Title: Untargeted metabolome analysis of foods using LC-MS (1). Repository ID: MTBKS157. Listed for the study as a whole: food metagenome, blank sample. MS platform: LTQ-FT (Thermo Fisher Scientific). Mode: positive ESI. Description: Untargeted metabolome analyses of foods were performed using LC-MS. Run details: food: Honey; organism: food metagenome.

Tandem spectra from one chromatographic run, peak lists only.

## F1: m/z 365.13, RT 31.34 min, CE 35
mz,intensity
144.029,4
229.039,39
230.167,10
247.120,90
256.252,15
271.120,5
274.077,9
275.235,5
292.235,29
312.107,3
319.239,4
329.159,37
330.208,5
347.144,100
348.229,12
356.130,6

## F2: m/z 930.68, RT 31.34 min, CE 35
mz,intensity
884.602,8
892.989,7
894.981,19
895.602,8
897.191,12
898.087,13
899.679,10
900.862,16
902.317,13
903.614,14
904.725,20
907.508,20
908.323,13
910.083,35
912.646,100
913.613,12
915.394,74
918.025,13

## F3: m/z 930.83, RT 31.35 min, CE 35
mz,intensity
853.730,10
884.760,7
885.522,8
894.831,15
897.392,40
900.212,19
900.984,10
902.762,19
903.449,32
905.118,8
906.105,19
908.481,23
910.426,26
911.291,20
912.784,89
913.504,22
915.383,100
917.625,28

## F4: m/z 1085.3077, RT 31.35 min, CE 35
mz,intensity
1026.835,10
1029.793,30
1030.825,18
1033.484,12
1046.739,16
1049.239,40
1049.926,15
1052.936,21
1055.758,19
1057.156,11
1059.254,34
1061.895,67
1062.931,21
1064.504,32
1065.677,59
1067.761,100
1070.484,67

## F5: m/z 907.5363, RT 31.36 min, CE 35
mz,intensity
865.128,14
868.671,32
870.549,26
871.618,31
875.119,15
877.800,18
879.460,20
880.241,24
881.956,30
883.107,29
884.353,38
885.282,30
886.853,32
888.043,19
889.471,78
890.541,17
892.146,100
892.859,38
894.715,79

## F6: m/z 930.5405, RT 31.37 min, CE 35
mz,intensity
887.735,21
895.047,16
897.343,21
900.251,62
902.502,10
907.451,71
908.380,21
910.302,50
911.333,37
912.673,37
913.346,16
915.242,100
916.034,23
918.084,57

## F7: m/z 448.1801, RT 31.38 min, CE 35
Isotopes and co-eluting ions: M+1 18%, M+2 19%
mz,intensity
232.177,6
250.070,25
268.198,100
286.123,9
369.106,6
411.955,16
421.462,5
430.139,94
430.941,5
438.660,3

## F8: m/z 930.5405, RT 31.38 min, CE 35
mz,intensity
749.904,36
889.503,80
912.595,83
915.678,43
916.410,100

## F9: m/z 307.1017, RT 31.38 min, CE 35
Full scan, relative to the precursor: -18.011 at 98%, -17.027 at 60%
mz,intensity
144.972,14
210.966,8
217.012,5
228.965,5
240.779,6
243.122,8
246.939,16
253.140,4
261.105,17
271.074,24
277.066,5
279.141,7
289.171,100
290.161,15

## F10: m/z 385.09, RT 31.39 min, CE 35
mz,intensity
258.998,8
277.043,28
294.929,49
301.190,6
307.017,5
325.012,46
339.067,4
349.153,47
367.132,100

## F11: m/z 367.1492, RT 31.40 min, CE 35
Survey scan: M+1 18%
mz,intensity
229.095,8
271.077,4
331.188,12
349.145,100

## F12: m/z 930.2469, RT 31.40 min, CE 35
mz,intensity
885.063,7
887.147,16
890.834,6
894.608,12
896.018,6
897.511,18
898.799,12
900.318,29
901.163,7
902.717,14
903.382,8
905.091,38
906.031,15
907.294,24
908.439,28
910.334,48
911.105,9
912.921,100
913.975,10
915.368,92
916.564,11
917.644,18

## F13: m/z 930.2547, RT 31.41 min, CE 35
mz,intensity
871.797,50
876.625,48
902.296,79
908.338,52
910.062,100
910.981,84
912.548,54
914.939,64
915.540,55
916.141,44

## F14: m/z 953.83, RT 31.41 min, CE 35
mz,intensity
414.473,11
630.216,6
774.333,9
846.017,19
891.926,61
903.490,6
913.502,46
927.558,4
928.630,65
929.608,3
933.549,45
934.816,43
938.159,100
939.055,5
941.473,7

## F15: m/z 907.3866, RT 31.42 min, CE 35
mz,intensity
856.065,10
856.855,7
859.749,9
861.827,6
867.199,8
868.350,7
879.226,10
880.172,18
882.837,22
884.441,42
885.305,45
887.195,14
888.015,22
889.606,40
892.107,100
893.024,21
894.593,41

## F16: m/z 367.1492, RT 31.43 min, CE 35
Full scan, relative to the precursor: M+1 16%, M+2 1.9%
mz,intensity
229.172,7
271.161,3
331.164,14
349.237,100

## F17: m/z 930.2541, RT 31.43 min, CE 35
mz,intensity
876.920,7
878.999,5
884.516,8
889.693,5
901.450,5
902.731,16
903.705,7
905.440,15
908.019,30
910.224,39
912.871,66
915.394,100
917.718,24

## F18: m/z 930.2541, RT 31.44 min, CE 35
mz,intensity
878.312,26
884.925,30
894.882,21
897.166,19
904.897,27
905.780,21
910.448,35
915.331,100

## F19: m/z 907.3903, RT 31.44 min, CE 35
mz,intensity
857.986,11
862.091,14
872.071,14
874.272,50
882.494,12
886.979,20
888.135,28
889.621,100
890.619,22
892.157,67
894.944,33

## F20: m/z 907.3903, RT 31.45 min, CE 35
mz,intensity
841.814,4
863.628,4
866.379,12
871.425,3
872.399,12
873.131,8
876.511,7
877.637,3
879.320,3
880.166,5
881.110,4
883.031,7
884.286,19
885.390,14
887.096,16
888.008,12
889.486,56
890.400,13
892.052,100
894.707,25

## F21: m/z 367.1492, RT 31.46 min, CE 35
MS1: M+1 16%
mz,intensity
229.091,8
271.127,4
331.145,11
349.124,100

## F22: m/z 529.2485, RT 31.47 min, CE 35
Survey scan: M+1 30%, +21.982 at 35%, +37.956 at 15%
mz,intensity
229.102,15
247.220,9
313.258,4
314.381,3
331.332,6
349.200,18
366.695,19
367.314,79
409.412,5
493.162,8
505.929,4
511.092,100
520.230,10

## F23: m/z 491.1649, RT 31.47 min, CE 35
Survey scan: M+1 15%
mz,intensity
310.859,4
312.134,10
329.130,100
371.167,73
401.416,4
429.445,5
455.283,62
472.380,12
473.220,92
482.196,3

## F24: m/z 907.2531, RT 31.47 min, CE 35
mz,intensity
859.966,64
863.614,35
867.618,45
880.478,62
883.346,41
885.295,25
887.910,32
889.413,99
890.648,83
892.613,100
894.507,87

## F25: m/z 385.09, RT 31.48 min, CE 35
mz,intensity
258.982,7
264.848,5
276.961,23
294.943,43
301.257,9
306.967,4
325.009,21
337.007,4
349.151,45
367.067,100
376.225,4

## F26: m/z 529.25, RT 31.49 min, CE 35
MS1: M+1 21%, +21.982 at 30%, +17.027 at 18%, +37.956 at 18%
mz,intensity
246.989,5
271.107,5
313.198,3
332.119,3
350.363,18
367.183,83
409.336,12
414.366,3
433.529,6
468.376,5
493.465,8
511.207,100
519.973,14

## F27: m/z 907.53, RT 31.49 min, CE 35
mz,intensity
861.855,6
869.632,15
871.207,11
871.828,5
873.314,11
874.150,14
875.615,5
877.607,6
879.118,17
880.103,8
881.675,21
882.967,20
884.387,24
885.324,33
886.072,6
886.998,14
887.929,18
889.488,77
890.358,19
892.091,100
893.136,17
894.723,61

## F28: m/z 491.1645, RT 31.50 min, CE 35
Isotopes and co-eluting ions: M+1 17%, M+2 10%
mz,intensity
290.266,3
311.210,4
329.109,100
371.200,60
437.351,6
455.237,57
473.263,66

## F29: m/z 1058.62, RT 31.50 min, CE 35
mz,intensity
1015.988,69
1026.783,65
1029.377,42
1031.247,43
1032.565,52
1033.297,45
1034.728,28
1037.413,99
1040.646,21
1043.354,100

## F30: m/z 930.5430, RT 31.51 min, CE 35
mz,intensity
887.485,20
897.215,23
899.708,24
905.421,14
907.815,100
908.597,44
910.427,49
912.399,73
915.288,56
916.512,23

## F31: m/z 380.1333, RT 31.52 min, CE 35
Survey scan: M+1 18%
mz,intensity
236.118,15
362.176,100

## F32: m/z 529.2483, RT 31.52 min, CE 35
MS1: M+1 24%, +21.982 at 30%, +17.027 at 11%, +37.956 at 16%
mz,intensity
229.183,16
313.286,4
349.131,42
367.176,70
385.101,6
414.202,10
475.238,10
493.119,11
502.376,4
511.197,100
512.311,8
520.124,5

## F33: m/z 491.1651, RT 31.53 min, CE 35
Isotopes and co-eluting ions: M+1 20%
mz,intensity
312.175,8
329.156,100
371.122,81
401.195,4
419.317,4
455.238,30
473.100,92

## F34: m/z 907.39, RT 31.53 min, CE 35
mz,intensity
872.744,14
875.822,17
876.593,27
877.788,17
882.072,42
882.757,26
883.748,13
886.973,53
887.803,21
889.516,26
890.257,12
892.018,100
894.622,14

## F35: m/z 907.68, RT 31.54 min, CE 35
mz,intensity
850.546,3
867.372,4
868.034,4
869.306,4
871.512,25
872.489,9
873.376,4
874.503,4
876.719,20
877.698,17
879.434,11
880.611,10
882.646,31
884.419,18
885.492,9
887.172,48
888.040,20
889.616,80
890.399,16
892.094,100
892.969,4
894.646,32

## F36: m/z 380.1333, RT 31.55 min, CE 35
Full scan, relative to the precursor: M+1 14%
mz,intensity
236.126,23
362.099,100

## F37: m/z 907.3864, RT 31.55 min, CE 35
mz,intensity
861.959,13
873.364,4
874.980,7
875.946,5
877.356,12
879.315,10
879.982,10
883.072,7
884.426,26
885.340,16
887.173,27
889.560,60
890.346,4
892.124,100
893.137,9
894.778,42
895.435,5

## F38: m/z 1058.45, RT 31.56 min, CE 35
mz,intensity
1016.557,50
1025.497,21
1029.756,37
1031.413,100
1034.206,33
1037.662,33
1040.315,63
1040.954,22
1043.521,51

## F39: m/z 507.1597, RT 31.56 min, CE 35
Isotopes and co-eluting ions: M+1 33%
mz,intensity
227.117,16
345.180,36
387.248,100
425.746,9
453.448,10
461.393,13
471.330,51
475.412,3
479.265,4
489.138,83

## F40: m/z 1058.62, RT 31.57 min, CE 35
mz,intensity
996.414,21
1010.805,28
1016.680,28
1017.796,32
1023.377,18
1025.465,70
1029.590,42
1031.780,16
1032.732,18
1035.672,54
1037.603,32
1038.720,43
1040.557,93
1043.494,100

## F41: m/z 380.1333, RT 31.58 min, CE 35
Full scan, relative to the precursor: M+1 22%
mz,intensity
236.157,14
362.109,100

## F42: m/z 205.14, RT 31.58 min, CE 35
mz,intensity
96.917,6
114.952,11
126.921,17
138.963,8
156.946,11
161.046,3
169.018,51
175.124,4
187.074,100
187.947,14

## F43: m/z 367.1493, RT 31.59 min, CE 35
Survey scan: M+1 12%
mz,intensity
230.182,5
272.182,4
332.094,11
350.134,100

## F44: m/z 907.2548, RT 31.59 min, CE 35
mz,intensity
856.354,32
866.666,35
874.567,21
876.850,39
881.649,26
884.991,100
886.835,62
889.523,97
890.698,24
892.256,25
894.963,33

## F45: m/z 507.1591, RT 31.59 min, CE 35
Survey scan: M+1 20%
mz,intensity
345.055,56
363.194,6
369.228,3
387.271,100
396.723,4
435.127,4
452.867,5
471.301,29
488.550,5
489.260,75

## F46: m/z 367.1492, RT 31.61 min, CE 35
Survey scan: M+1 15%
mz,intensity
230.013,6
272.075,4
332.153,11
350.171,100

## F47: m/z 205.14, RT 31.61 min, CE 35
mz,intensity
97.038,4
113.958,15
114.904,12
127.050,13
128.055,3
138.886,14
145.023,8
149.081,3
150.959,10
156.977,9
159.079,4
161.046,4
169.018,61
177.003,5
187.075,100
188.100,25

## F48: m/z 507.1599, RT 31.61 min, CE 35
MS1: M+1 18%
mz,intensity
328.179,5
345.113,34
387.147,100
447.365,10
453.189,5
461.350,3
471.186,30
489.131,69

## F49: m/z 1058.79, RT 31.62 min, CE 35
mz,intensity
1002.874,7
1011.072,8
1011.733,6
1014.642,6
1017.461,11
1020.613,5
1022.577,10
1025.488,20
1026.557,29
1027.563,18
1028.656,25
1029.540,11
1031.746,24
1032.595,19
1034.498,30
1035.510,11
1037.596,38
1038.845,14
1040.560,100
1041.394,8
1043.637,64
1044.545,12

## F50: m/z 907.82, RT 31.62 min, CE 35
mz,intensity
863.803,6
869.761,17
871.529,6
872.733,7
873.919,6
876.696,15
877.581,11
879.771,7
880.401,15
882.649,13
884.493,18
885.547,13
886.979,30
887.927,20
889.587,66
890.354,17
892.235,100
893.193,13
894.674,61

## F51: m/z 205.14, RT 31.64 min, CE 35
mz,intensity
113.945,5
114.914,9
126.005,3
127.025,12
138.921,13
144.888,9
157.200,3
168.934,36
187.054,100
188.170,12

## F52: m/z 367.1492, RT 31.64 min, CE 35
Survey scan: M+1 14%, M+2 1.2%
mz,intensity
230.199,7
332.172,14
350.146,100

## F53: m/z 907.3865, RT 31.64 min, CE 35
mz,intensity
860.792,11
864.960,11
871.565,24
872.420,10
873.196,11
874.386,13
876.858,43
877.697,22
878.361,8
879.391,11
880.262,9
880.978,7
882.750,22
885.180,76
886.831,9
887.556,54
888.415,17
889.645,99
890.776,28
892.113,98
892.727,68
894.826,100

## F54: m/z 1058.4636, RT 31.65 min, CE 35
mz,intensity
986.603,15
1002.485,39
1004.901,17
1011.358,17
1013.378,41
1014.736,59
1017.799,23
1027.378,16
1028.361,42
1031.445,19
1034.506,41
1035.627,47
1037.645,81
1038.829,23
1040.117,28
1040.784,100
1043.434,78

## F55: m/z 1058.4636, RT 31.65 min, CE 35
mz,intensity
1004.904,15
1007.414,8
1009.161,11
1014.054,7
1015.579,7
1021.887,9
1023.905,12
1024.677,12
1025.617,14
1026.535,51
1028.621,23
1029.511,24
1031.956,38
1034.940,54
1035.843,17
1037.806,27
1038.583,25
1040.530,100
1041.340,14
1043.593,73

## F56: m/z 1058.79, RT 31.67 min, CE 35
mz,intensity
995.687,15
1022.654,35
1028.780,49
1029.697,26
1031.798,22
1032.702,24
1033.610,20
1034.850,24
1037.906,100
1038.810,42
1040.770,75
1042.248,15
1043.776,46

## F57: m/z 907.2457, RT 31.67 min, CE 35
mz,intensity
846.873,7
851.240,6
857.129,10
861.936,5
874.248,6
877.264,5
879.364,10
881.779,5
883.059,24
884.349,8
885.755,7
887.279,20
888.082,15
889.546,21
890.150,51
892.307,87
893.589,14
894.898,100

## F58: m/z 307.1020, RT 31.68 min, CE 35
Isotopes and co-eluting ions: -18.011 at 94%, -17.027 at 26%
mz,intensity
144.884,16
181.028,8
190.891,4
208.075,3
209.086,5
211.079,9
215.127,22
235.031,4
241.076,11
243.189,74
247.185,4
252.975,8
258.801,8
261.251,15
262.160,4
271.149,23
272.129,3
277.009,3
279.065,11
289.105,100
290.126,24

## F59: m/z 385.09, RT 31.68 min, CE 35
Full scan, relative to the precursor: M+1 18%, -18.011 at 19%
mz,intensity
258.891,10
264.783,6
276.972,37
295.030,71
306.954,6
319.185,3
325.054,43
330.981,4
336.686,8
348.386,15
349.107,37
366.952,100
372.865,7
375.899,3

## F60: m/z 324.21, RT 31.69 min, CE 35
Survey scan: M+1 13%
mz,intensity
162.021,3
268.227,100

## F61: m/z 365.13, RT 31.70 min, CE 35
mz,intensity
229.091,19
229.956,6
245.190,5
247.106,61
256.223,9
270.319,4
271.189,5
274.173,5
292.146,24
329.174,27
330.252,6
347.165,100
348.285,6

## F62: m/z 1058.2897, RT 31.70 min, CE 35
mz,intensity
1003.006,11
1008.568,19
1011.575,22
1013.740,26
1016.659,14
1019.567,32
1021.690,10
1022.575,40
1023.452,21
1025.753,25
1029.583,45
1031.526,29
1032.774,23
1033.579,13
1034.516,21
1035.755,45
1037.350,26
1038.016,27
1038.715,18
1040.710,100
1041.560,13
1043.597,29

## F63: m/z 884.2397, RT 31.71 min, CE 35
mz,intensity
850.871,12
853.688,23
857.047,42
862.248,22
863.901,33
864.725,25
867.375,16
869.337,100
871.454,25
